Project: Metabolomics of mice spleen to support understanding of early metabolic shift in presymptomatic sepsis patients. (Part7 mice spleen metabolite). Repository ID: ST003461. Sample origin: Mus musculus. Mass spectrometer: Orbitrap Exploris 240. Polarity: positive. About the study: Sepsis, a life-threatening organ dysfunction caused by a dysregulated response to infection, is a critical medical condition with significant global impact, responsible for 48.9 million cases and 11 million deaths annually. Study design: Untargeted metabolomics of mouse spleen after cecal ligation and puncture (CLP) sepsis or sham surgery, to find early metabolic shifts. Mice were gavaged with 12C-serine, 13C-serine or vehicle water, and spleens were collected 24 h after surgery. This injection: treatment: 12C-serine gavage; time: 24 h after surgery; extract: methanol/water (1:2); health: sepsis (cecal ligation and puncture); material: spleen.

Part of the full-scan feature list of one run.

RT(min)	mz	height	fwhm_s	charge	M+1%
6.28	209.138	4.3e5	3	-	-
6.28	447.229	3.6e5	3	-	-
6.28	401.240	3.3e5	3	-	-
6.28	686.375	3.2e5	3	-	-
6.28	891.312	3.0e5	3	-	-
6.29	757.420	1.8e6	3	3	127
6.29	643.301	1.5e6	3	2	74
6.29	555.314	9.3e5	4	1	25
6.29	397.244	8.1e5	5	1	19
6.29	303.095	7.0e5	3	-	-
6.29	607.307	6.6e5	3	-	-
6.29	423.260	5.3e5	5	-	-
6.29	659.269	5.2e5	3	-	-
6.29	70.313	4.6e5	3	-	-
6.29	568.316	4.0e5	3	-	-
6.29	891.111	3.6e5	3	-	-
6.30	275.160	2.3e6	4	1	13
6.30	403.713	1.5e6	3	2	46
6.30	527.355	1.0e6	3	-	-
6.30	761.365	8.7e5	3	2	105
6.30	463.774	7.0e5	3	-	-
6.30	561.319	6.9e5	3	-	-
6.30	777.332	6.7e5	3	2	68
6.30	507.912	6.6e5	3	-	-
6.30	357.718	5.8e5	2	-	-
6.30	315.132	5.2e5	3	-	-
6.30	643.378	4.3e5	3	-	-
6.30	518.892	3.8e5	3	-	-
6.30	499.324	3.8e5	3	-	-
6.30	786.430	3.5e5	3	3	163
6.30	578.342	2.8e5	3	-	-
6.31	324.190	1.8e6	7	1	18
6.31	441.788	1.1e6	3	2	45
6.31	430.303	9.2e5	3	-	-
6.31	358.207	5.5e5	3	-	-
6.31	624.365	5.4e5	3	-	-
6.31	428.204	4.3e5	3	-	-
6.32	213.160	2.4e6	3	-	-
6.32	532.371	2.0e6	3	1	31
6.32	330.142	2.0e6	3	-	-
6.32	700.839	1.8e6	3	2	86
6.32	467.562	1.7e6	3	3	77
6.32	658.690	1.6e6	3	3	111
6.32	202.078	1.6e6	38	-	-
6.32	552.337	1.2e6	3	1	30
6.32	132.102	1.2e6	3	-	-
6.32	331.095	9.2e5	3	-	-
6.32	185.165	9.2e5	3	-	-
6.32	538.324	7.4e5	2	1	33
6.32	456.318	7.2e5	3	-	-
6.32	269.126	5.9e5	3	-	-
6.32	114.091	5.8e5	9	-	-
6.32	535.323	5.0e5	3	2	50
6.32	743.458	4.4e5	3	3	141
6.32	596.355	4.2e5	3	3	65
6.32	687.370	3.5e5	5	-	-
6.32	601.392	3.3e5	3	-	-
6.32	617.861	2.7e5	5	-	-
6.32	70.065	2.6e5	6	-	-
6.33	743.910	2.6e6	3	2	97
6.33	380.218	2.2e6	3	1	20
6.33	878.815	2.1e6	3	3	141
6.33	467.286	1.8e6	2	-	-
6.33	492.298	1.6e6	3	2	55
6.33	452.730	1.3e6	3	2	65
6.33	665.321	1.2e6	3	2	70
6.33	381.729	1.0e6	3	-	-
6.33	496.276	9.7e5	3	3	79
6.33	432.282	9.3e5	3	-	-
6.33	187.108	8.7e5	5	-	-
6.33	766.111	8.4e5	3	-	-
6.33	599.376	7.4e5	3	1	27
6.33	729.349	6.7e5	3	2	106
6.33	338.148	5.7e5	5	-	-
6.33	586.830	4.6e5	3	-	-
6.33	574.834	4.1e5	3	2	102
6.33	525.328	4.0e5	2	-	-
6.33	467.225	3.9e5	3	-	-
6.33	303.661	3.9e5	2	-	-
6.33	548.269	3.9e5	3	-	-
6.33	289.116	3.8e5	3	-	-
6.33	227.175	3.7e5	5	-	-
6.33	211.144	3.5e5	5	-	-
6.33	500.355	3.4e5	3	-	-
6.33	355.203	3.1e5	3	-	-
6.34	269.095	2.1e6	3	1	14
6.34	443.883	1.5e6	3	3	71
6.34	259.105	1.5e6	3	-	-
6.34	557.946	1.2e6	3	3	127
6.34	781.770	9.3e5	3	3	131
6.34	316.223	8.0e5	3	-	-
6.34	353.721	7.5e5	3	-	-
6.34	364.187	7.0e5	3	-	-
6.34	527.893	6.2e5	3	-	-
6.34	665.109	5.8e5	3	-	-
6.34	486.569	5.2e5	3	3	89
6.34	475.278	5.2e5	3	-	-
6.34	836.417	4.7e5	3	2	106
6.34	907.826	3.3e5	3	3	128
6.34	665.359	3.0e5	3	-	-
6.34	685.380	2.6e5	4	-	-
6.36	546.267	1.9e6	3	2	69
6.36	130.159	1.8e6	3	-	-
6.36	292.129	1.6e6	3	-	-
6.36	681.372	1.5e6	3	2	53
6.36	681.121	1.2e6	3	2	100
6.36	199.144	1.2e6	3	-	-
6.36	481.751	1.0e6	3	-	-
6.36	693.831	9.6e5	3	2	73
6.36	574.641	9.2e5	3	3	95
6.36	462.890	8.5e5	2	-	-
6.36	393.213	7.0e5	3	1	23
6.36	417.217	5.5e5	4	-	-
6.36	421.281	5.3e5	3	-	-
6.36	844.126	5.0e5	3	-	-
6.36	332.218	4.9e5	3	-	-
6.36	839.455	4.7e5	3	-	-
6.36	330.202	4.6e5	4	-	-
6.36	844.461	3.6e5	3	-	-
6.36	183.102	3.4e5	5	-	-
6.36	564.795	3.3e5	3	2	81
6.36	385.245	3.2e5	5	-	-
6.36	354.201	2.9e5	2	-	-
6.36	633.597	2.8e5	3	-	-
6.37	414.872	2.4e6	3	3	67
6.37	517.269	2.4e6	3	2	62
6.37	621.805	1.9e6	3	2	72
6.37	663.118	1.2e6	3	2	52
6.37	327.201	1.2e6	3	-	-
6.37	662.867	9.9e5	3	2	118
6.37	503.325	5.0e5	3	-	-
6.37	699.131	3.4e5	3	-	-
6.37	883.822	2.9e5	3	-	-
6.38	319.140	2.2e6	3	-	-
6.38	287.137	1.1e6	3	-	-
6.38	262.119	7.8e5	3	-	-
6.38	657.430	6.8e5	3	-	-
6.38	341.122	4.1e5	3	-	-
6.38	655.347	3.3e5	3	-	-
6.38	654.946	2.8e5	3	-	-
6.38	373.244	2.7e5	5	-	-
6.39	650.315	2.4e6	3	2	72
6.39	582.775	1.7e6	3	2	57
6.39	333.156	1.6e6	3	1	18
6.39	757.381	1.4e6	3	2	88
6.39	188.152	1.3e6	3	-	-
6.39	433.879	1.2e6	3	3	86
6.39	272.186	1.2e6	3	-	-
6.39	495.769	7.8e5	3	-	-
6.39	400.255	7.3e5	3	-	-
6.39	483.294	7.2e5	3	-	-
6.39	235.111	6.9e5	3	-	-
6.39	384.549	6.3e5	3	-	-
6.39	723.732	5.8e5	3	3	119
6.39	253.164	4.8e5	4	-	-
6.39	530.282	4.4e5	3	-	-
6.39	684.876	3.7e5	3	-	-
6.39	685.125	2.9e5	3	-	-
6.40	295.129	2.7e6	3	1	16
6.40	601.570	5.9e5	3	-	-
6.40	801.422	4.8e5	3	3	116
6.40	811.449	4.0e5	3	-	-
6.40	512.751	3.1e5	3	2	102
6.40	737.047	3.1e5	3	-	-
6.40	760.402	2.9e5	2	-	-
6.40	595.814	2.9e5	3	2	50
6.41	202.084	2.3e6	3	-	-
6.41	720.638	2.3e6	3	1	34
6.41	785.891	2.2e6	3	2	90
6.41	439.266	1.7e6	3	1	22
6.41	121.065	1.3e6	3	-	-
6.41	131.049	8.2e5	3	-	-
6.41	583.351	7.4e5	3	3	108
6.41	576.912	6.8e5	3	-	-
6.41	458.309	5.1e5	3	-	-
6.41	601.322	4.5e5	7	2	100
6.41	960.515	4.4e5	3	3	198
6.41	500.782	4.3e5	3	2	87
6.41	576.712	4.0e5	3	-	-
6.41	188.071	2.9e5	5	-	-
6.41	481.211	2.8e5	5	-	-
6.41	475.222	2.7e5	3	-	-
6.41	346.234	2.6e5	4	-	-
6.42	261.127	2.3e6	3	1	12
6.42	279.137	2.0e6	3	-	-
6.42	692.361	2.0e6	3	1	32
6.42	306.145	1.9e6	4	1	14
6.42	413.761	1.7e6	3	2	42
6.42	581.790	1.2e6	3	2	56
6.42	590.309	4.4e5	3	-	-
6.42	527.817	3.1e5	3	2	57
6.42	584.864	3.0e5	3	-	-
6.43	371.229	2.0e6	3	1	20
6.43	412.259	1.1e6	3	3	68
6.43	393.211	9.8e5	3	-	-
6.43	402.233	9.1e5	3	-	-
6.43	326.207	7.9e5	3	-	-
6.43	366.202	7.0e5	5	-	-
6.43	388.184	4.6e5	3	-	-
6.43	726.756	4.2e5	3	3	102
